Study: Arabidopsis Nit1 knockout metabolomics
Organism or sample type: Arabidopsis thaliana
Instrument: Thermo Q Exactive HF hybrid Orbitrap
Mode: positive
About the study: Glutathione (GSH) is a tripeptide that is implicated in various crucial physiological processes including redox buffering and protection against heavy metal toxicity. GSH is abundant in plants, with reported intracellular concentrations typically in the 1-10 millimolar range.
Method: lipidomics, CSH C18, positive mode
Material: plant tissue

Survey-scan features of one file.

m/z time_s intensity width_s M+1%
149.030 712 3.4e5 6 -
213.192 713 5.1e5 3 -
214.149 714 3.9e5 9 -
279.145 715 5.9e5 16 -
435.322 715 3.8e5 19 -
1127.063 716 1.5e6 3 86
213.190 716 6.0e5 2 -
752.728 718 4.4e5 2 43
914.871 718 1.4e6 2 60
369.352 718 1.4e6 3 28
954.901 718 5.3e5 2 90
1018.289 718 8.7e5 2 81
1017.789 718 4.3e5 2 -
135.084 718 3.9e5 9 -
214.035 719 4.2e5 8 -
988.306 720 3.8e5 2 -
545.509 720 3.4e5 3 50
1054.799 721 1.7e6 2 136
1054.299 721 7.9e5 3 -
1058.296 722 4.5e5 2 -
1025.315 722 4.7e5 2 93
132.139 723 7.5e5 23 -
663.455 723 3.9e5 15 -
1091.808 723 2.7e6 2 125
1091.308 723 1.2e6 2 -
1062.824 724 8.7e5 2 114
213.191 724 5.4e5 2 -
212.075 724 5.1e5 62 -
1195.125 725 4.3e5 2 84
1128.318 725 1.5e6 2 205
947.857 725 3.2e5 2 -
942.902 725 3.1e6 3 69
613.572 725 3.9e5 3 61
1165.327 726 1.9e6 2 -
1137.344 727 1.2e6 1 -
144.175 727 8.6e5 29 -
130.161 727 7.8e5 19 -
149.017 727 5.3e5 18 -
982.933 727 3.6e5 2 79
1172.852 728 5.5e5 2 109
535.431 728 1.1e6 3 52
198.177 728 4.1e5 5 -
213.191 729 6.7e5 33 -
996.949 730 1.1e6 2 77
970.933 730 3.1e6 2 76
613.572 730 4.3e5 3 63
397.384 731 3.4e5 3 -
135.084 732 3.9e5 12 -
160.023 733 6.6e5 43 -
214.035 734 3.9e5 5 -
998.964 734 1.5e6 2 66
130.162 734 8.2e5 4 -
131.163 736 3.9e6 4 -
397.384 736 3.7e5 2 -
214.106 737 7.3e5 21 -
130.154 737 3.2e5 8 -
219.048 737 9.4e5 68 -
1026.994 737 4.4e5 2 72
135.084 737 3.9e5 3 -
214.031 739 4.6e5 10 -
380.280 739 2.3e6 39 29
367.336 739 1.9e6 2 -
211.194 739 1.6e6 35 12
352.249 739 1.2e6 39 -
338.342 739 1.1e6 38 -
532.440 739 8.1e5 7 -
130.162 739 7.8e5 6 -
419.316 739 5.3e5 14 -
493.409 739 5.1e5 3 -
214.109 739 4.5e5 13 -
371.316 739 3.2e5 5 -
214.146 740 4.5e5 12 -
237.076 740 3.4e5 3 -
151.028 741 6.1e5 26 -
214.071 741 4.0e5 11 -
232.120 741 1.5e6 74 -
1115.085 742 2.8e6 2 67
279.145 742 8.4e5 24 -
1129.099 742 6.9e5 2 78
121.029 742 5.5e5 54 -
1072.018 742 5.5e5 2 75
239.225 742 3.6e5 19 -
1065.935 742 3.4e5 2 -
225.210 744 1.1e6 35 -
214.953 744 3.3e5 3 -
227.207 744 3.6e5 22 -
213.232 744 3.4e5 3 -
279.183 746 3.3e5 21 -
480.397 747 3.5e5 3 -
279.141 747 9.2e5 47 -
338.233 747 7.0e5 27 -
857.738 747 5.1e5 2 56
135.084 748 4.2e5 13 -
130.154 748 3.7e5 8 -
323.197 749 1.2e6 26 -
393.291 749 9.3e5 46 -
283.275 750 5.5e5 38 -
131.156 750 3.6e5 2 -
144.175 751 1.1e6 32 -
191.071 751 3.6e6 15 -
